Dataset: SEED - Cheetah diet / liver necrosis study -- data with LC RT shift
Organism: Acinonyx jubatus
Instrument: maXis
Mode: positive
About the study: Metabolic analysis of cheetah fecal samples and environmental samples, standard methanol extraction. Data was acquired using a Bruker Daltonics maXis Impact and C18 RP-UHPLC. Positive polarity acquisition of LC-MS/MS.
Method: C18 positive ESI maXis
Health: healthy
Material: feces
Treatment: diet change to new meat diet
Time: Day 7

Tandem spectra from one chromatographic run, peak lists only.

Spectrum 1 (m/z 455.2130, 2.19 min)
strong (>30%): 195.0768 223.0709
medium (5-30%): 116.0707 132.0665 166.0509 167.0838 196.0787 213.0875 224.0772 322.1378

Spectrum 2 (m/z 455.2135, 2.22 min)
strong (>30%): 195.0773 223.0715
medium (5-30%): 116.0692 122.0571 132.0663 133.0766 196.0837 224.0736 294.1404 322.1396

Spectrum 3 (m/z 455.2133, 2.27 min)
strong (>30%): 195.0768 223.0712
medium (5-30%): 116.0712 196.0794 224.0751 294.1436 322.1378
weak (<5%): 161.0711 167.0815 232.1469

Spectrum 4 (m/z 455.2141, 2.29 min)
strong (>30%): 195.0764 223.0713
medium (5-30%): 116.0709 196.0793 224.0739 294.1458 322.1388
weak (<5%): 122.0594 166.0492 232.1443

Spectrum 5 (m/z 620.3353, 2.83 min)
strong (>30%): 477.9886 540.0070 558.0168
medium (5-30%): 331.9546 393.9705 413.9787 415.9738 455.9886 475.9947 541.0090

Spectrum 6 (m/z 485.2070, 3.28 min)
strong (>30%): 195.0762 223.0710
medium (5-30%): 116.0699 129.1035 224.0746 294.1436 322.1394
weak (<5%): 70.0652 120.0782 243.0806

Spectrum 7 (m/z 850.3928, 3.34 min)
strong (>30%): 449.2384
medium (5-30%): 266.1516 274.1017 284.1608 291.1291 402.1629 450.2395 667.2973 685.3153 850.3923

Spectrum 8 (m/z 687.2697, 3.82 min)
strong (>30%): 464.2192 465.2212 589.3025
medium (5-30%): 297.1238 562.1871 590.3048 687.2657
weak (<5%): 466.2250 563.1870 591.3105

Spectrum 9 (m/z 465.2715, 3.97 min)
strong (>30%): 344.1726
medium (5-30%): 170.0921 241.1292 271.1447 285.1598 343.1655 345.1776 465.2686
weak (<5%): 197.1390 224.1039

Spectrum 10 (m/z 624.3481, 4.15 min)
strong (>30%): 622.0289
medium (5-30%): 466.2347 467.2395 468.2466 540.0062
weak (<5%): 393.9711 475.9947 477.9894 558.0170 591.3184

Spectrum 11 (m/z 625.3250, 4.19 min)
strong (>30%): 622.0292
medium (5-30%): 477.9902 540.0070 623.0317
weak (<5%): 377.1720 393.9721 455.9891 466.2342 475.9941 558.0169

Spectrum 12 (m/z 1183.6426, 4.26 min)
strong (>30%): 591.3189 592.3212 593.3315
medium (5-30%): 343.1649 594.3365 595.3484 596.3511
weak (<5%): 344.1710 466.2348 467.2440

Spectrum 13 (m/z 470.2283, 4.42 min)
strong (>30%): 345.1467
medium (5-30%): 170.0929 180.1045 241.1259 271.2031 346.1481 369.2423 375.1906 386.2245 386.7219

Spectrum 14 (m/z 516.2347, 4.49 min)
strong (>30%): 301.1547 329.1509 429.1671 516.2325
medium (5-30%): 302.1578 328.1440 355.2667 401.1735 430.1664 431.1831

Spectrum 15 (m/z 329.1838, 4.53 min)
strong (>30%): 329.1839
medium (5-30%): 107.0855 124.0767 145.1018 148.0725 159.1164 161.1291 267.2028 271.0559 327.0213

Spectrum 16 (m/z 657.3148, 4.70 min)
strong (>30%): 180.1010 303.1699 308.1119 377.1715 502.2524 532.2281
medium (5-30%): 301.1563 414.2042 472.2104 500.2405

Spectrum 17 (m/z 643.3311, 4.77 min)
strong (>30%): 180.1017 206.0818 308.1129
medium (5-30%): 181.1060 208.0958 280.1184 303.1688 398.2090 400.2239 517.2210

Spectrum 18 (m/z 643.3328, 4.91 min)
strong (>30%): 180.1020
medium (5-30%): 181.1059 206.0810 301.1556 303.1700 308.1133 309.1187 400.2243 429.1632 431.1841

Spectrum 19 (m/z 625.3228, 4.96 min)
strong (>30%): 622.0289
medium (5-30%): 500.2390 540.0067 623.0319
weak (<5%): 393.9700 475.9941 477.9904 482.2297 541.0078 558.0167

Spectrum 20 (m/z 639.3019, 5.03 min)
strong (>30%): 180.1020 301.1544 413.1718 429.1659 431.1790 516.2350
medium (5-30%): 289.1568 303.1707 430.1723 432.1846

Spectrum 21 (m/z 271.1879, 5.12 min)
strong (>30%): 271.1873
medium (5-30%): 81.0704 91.0554 105.0701 107.0847 121.0999 124.9914 131.0859 145.1021 153.0249

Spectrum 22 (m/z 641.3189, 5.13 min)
strong (>30%): 301.1547 429.1683 431.1808 516.2333
medium (5-30%): 302.1600 303.1352 329.1476 430.1670 432.1841 517.2355

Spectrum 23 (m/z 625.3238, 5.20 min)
strong (>30%): 622.0290
medium (5-30%): 464.2197 477.9909 482.2283 500.2405 540.0076 558.0182 623.0319
weak (<5%): 393.9727 475.9937

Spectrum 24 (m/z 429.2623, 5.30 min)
strong (>30%): 429.2617
medium (5-30%): 169.1010 209.1281 215.1823 225.1651 301.1552 355.2626 356.2704 373.2713 393.2802

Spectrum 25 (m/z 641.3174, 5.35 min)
strong (>30%): 301.1556 429.1667 431.1813 516.2318 639.3033
medium (5-30%): 302.1572 413.1709 430.1762 432.1871 517.2406

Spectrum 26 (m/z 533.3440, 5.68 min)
strong (>30%): 531.3310 533.3450
medium (5-30%): 245.1070 395.2265 411.1972 413.2365 431.2484 449.2590 507.3035
weak (<5%): 429.2065

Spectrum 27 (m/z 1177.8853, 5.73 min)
strong (>30%): 357.2796
medium (5-30%): 339.2699 358.2824 375.2898 376.2925
weak (<5%): 359.2877 391.2859

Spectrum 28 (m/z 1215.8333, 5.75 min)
strong (>30%): 823.5396 824.5427
medium (5-30%): 819.5076 820.5135 821.5204 825.5452
weak (<5%): 805.5291 822.5258 826.5455

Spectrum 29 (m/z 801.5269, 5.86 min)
strong (>30%): 411.2509
medium (5-30%): 412.2544 413.2644
weak (<5%): 414.2688

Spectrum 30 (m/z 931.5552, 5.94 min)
strong (>30%): 437.1945 517.3490
medium (5-30%): 438.1978 515.3391 518.3535 519.3549
weak (<5%): 413.2698 439.1939 516.3389

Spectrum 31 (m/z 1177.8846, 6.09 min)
strong (>30%): 357.2794
medium (5-30%): 339.2690 358.2827 375.2896 376.2933 785.5922 786.5960
weak (<5%): 359.2858 767.5813 787.5999

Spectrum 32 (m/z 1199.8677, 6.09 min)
strong (>30%): 415.2825
medium (5-30%): 416.2862 433.2929 807.5750 808.5781
weak (<5%): 417.2890 434.2969 809.5818

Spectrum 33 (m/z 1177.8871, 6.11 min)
strong (>30%): 357.2795 358.2827 375.2898
medium (5-30%): 339.2686 359.2855 376.2932 767.5827 785.5938 786.5971
weak (<5%): 393.2998

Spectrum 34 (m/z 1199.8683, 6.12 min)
strong (>30%): 415.2826
medium (5-30%): 416.2862 433.2931 807.5748 808.5781
weak (<5%): 413.2666 417.2888 434.2964 809.5821

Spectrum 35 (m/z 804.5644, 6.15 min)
strong (>30%): 413.2668 415.2824
medium (5-30%): 357.2791 358.2831 414.2701 416.2860 433.2933
weak (<5%): 355.2636 408.3118 608.4190

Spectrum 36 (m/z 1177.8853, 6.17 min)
strong (>30%): 357.2795
medium (5-30%): 339.2691 358.2830 373.2748 375.2901 785.5921
weak (<5%): 355.2640 359.2855 376.2929 786.5967

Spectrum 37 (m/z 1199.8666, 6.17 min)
strong (>30%): 413.2670 415.2826
medium (5-30%): 414.2707 416.2862 433.2939 807.5739 808.5762
weak (<5%): 417.2893 434.2977 805.5558

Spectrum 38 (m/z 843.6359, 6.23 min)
strong (>30%): 397.3102 398.3151 415.3204
medium (5-30%): 357.2796 399.3172 413.3051 416.3254
weak (<5%): 358.2854 379.3030 417.3297

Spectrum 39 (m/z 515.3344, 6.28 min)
strong (>30%): 515.3343
medium (5-30%): 431.2503 449.2586 513.3214
weak (<5%): 121.0584 496.3563

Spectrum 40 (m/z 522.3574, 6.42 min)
strong (>30%): 120.0798 166.0865 184.0733 321.2582 339.2686 504.3460 519.3597
medium (5-30%): 215.1782 505.3516 520.3506

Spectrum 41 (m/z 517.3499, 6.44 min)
strong (>30%): 515.3351 517.3486
medium (5-30%): 166.0881 184.0725
weak (<5%): 120.0797 455.2884 457.2973 473.2927 491.3097 504.3497

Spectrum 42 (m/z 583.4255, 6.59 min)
strong (>30%): 311.1892 329.1995 347.2111
medium (5-30%): 293.1785 312.1905 313.1918 330.2030 348.2139 545.2633 583.4210

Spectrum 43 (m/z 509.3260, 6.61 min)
strong (>30%): 165.0909 245.0475
medium (5-30%): 166.0930 205.1221 246.0507 247.0419 265.1772 285.0795 465.3343
weak (<5%): 95.0849

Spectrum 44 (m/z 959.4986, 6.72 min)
strong (>30%): 959.4956
weak (<5%): 959.3571

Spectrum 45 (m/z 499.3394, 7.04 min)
strong (>30%): 499.3399
medium (5-30%): 415.2537 433.2632 451.2725
weak (<5%): 397.2436 398.2540 416.2583 434.2680 452.2788 497.3525

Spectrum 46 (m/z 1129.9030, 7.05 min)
strong (>30%): 359.2947
medium (5-30%): 341.2843 360.2981
weak (<5%): 149.1322 169.1229 195.1379 249.1852 323.2747 342.2883 361.3014

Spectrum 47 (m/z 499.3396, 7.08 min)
strong (>30%): 415.2544 433.2615 451.2742 499.3399
medium (5-30%): 397.2405 416.2540 434.2718 435.2692 452.2792 497.3583

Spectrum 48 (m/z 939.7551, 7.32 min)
strong (>30%): 339.2210 357.2331 639.4879 640.4902
medium (5-30%): 345.2381 358.2338 375.2404 457.2924 501.3507 641.4973

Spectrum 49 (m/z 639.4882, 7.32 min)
strong (>30%): 339.2215 357.2318
medium (5-30%): 321.2118 340.2246 345.2367 358.2337 375.2385 376.2458 639.4883
weak (<5%): 501.3608

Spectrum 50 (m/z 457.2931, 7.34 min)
strong (>30%): 457.2912
medium (5-30%): 133.1029 149.1357 157.1033 165.0930 173.1346 187.1459 312.2433 345.2377 397.1916

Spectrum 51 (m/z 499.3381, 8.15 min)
strong (>30%): 499.3391
weak (<5%): 123.0420 481.3307

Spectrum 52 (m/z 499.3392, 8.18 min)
strong (>30%): 499.3406
weak (<5%): 219.0665 437.4223 481.3300

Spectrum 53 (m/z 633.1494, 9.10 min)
strong (>30%): 633.1470
medium (5-30%): 123.0415 223.0607 237.1103 284.8107 355.0682 357.0685 358.0681 631.4459

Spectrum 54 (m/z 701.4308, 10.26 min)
strong (>30%): 701.4298
medium (5-30%): 64.9775 123.0420 209.0759 237.1069 284.8179 383.2086 698.4800 698.9589 699.6454

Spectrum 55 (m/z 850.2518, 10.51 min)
strong (>30%): 299.0616 355.0694 356.0683
medium (5-30%): 223.0635 285.0095 357.0719 359.0309 371.1015 372.1062 429.0923

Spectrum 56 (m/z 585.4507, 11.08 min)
strong (>30%): 585.4499
medium (5-30%): 123.0397 193.0836 209.0761 237.1103 251.1245 267.1221 333.1651 529.3915 582.3698

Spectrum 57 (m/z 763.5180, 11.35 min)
strong (>30%): 101.0708
medium (5-30%): 102.0741 216.9221 226.9487
weak (<5%): 90.9783 121.0630 123.0419 158.9650 211.0946 294.9376

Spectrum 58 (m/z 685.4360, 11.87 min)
strong (>30%): 685.4387
medium (5-30%): 158.9637 226.9517 243.9416 683.4493
weak (<5%): 132.9875 147.0042 221.0791 231.0608 683.6062

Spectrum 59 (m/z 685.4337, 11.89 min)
strong (>30%): 685.4351
medium (5-30%): 90.9730 132.9874 158.9626 162.9999 216.9210 226.9497
weak (<5%): 123.0413 243.9441 683.4204

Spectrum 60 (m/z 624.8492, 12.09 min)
strong (>30%): 622.0276
medium (5-30%): 216.9211 226.9520 540.0081 623.0299
weak (<5%): 90.9776 158.9642 393.9703 477.9887 558.0179

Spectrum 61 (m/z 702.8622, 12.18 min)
strong (>30%): 226.9514
medium (5-30%): 90.9765 158.9639 362.9250 430.9121
weak (<5%): 227.9532 294.9391

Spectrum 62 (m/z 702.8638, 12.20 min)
strong (>30%): 226.9513
medium (5-30%): 90.9773 158.9642 227.9535 280.8968 362.9281
weak (<5%): 64.9799 294.9364 296.8655 430.9066
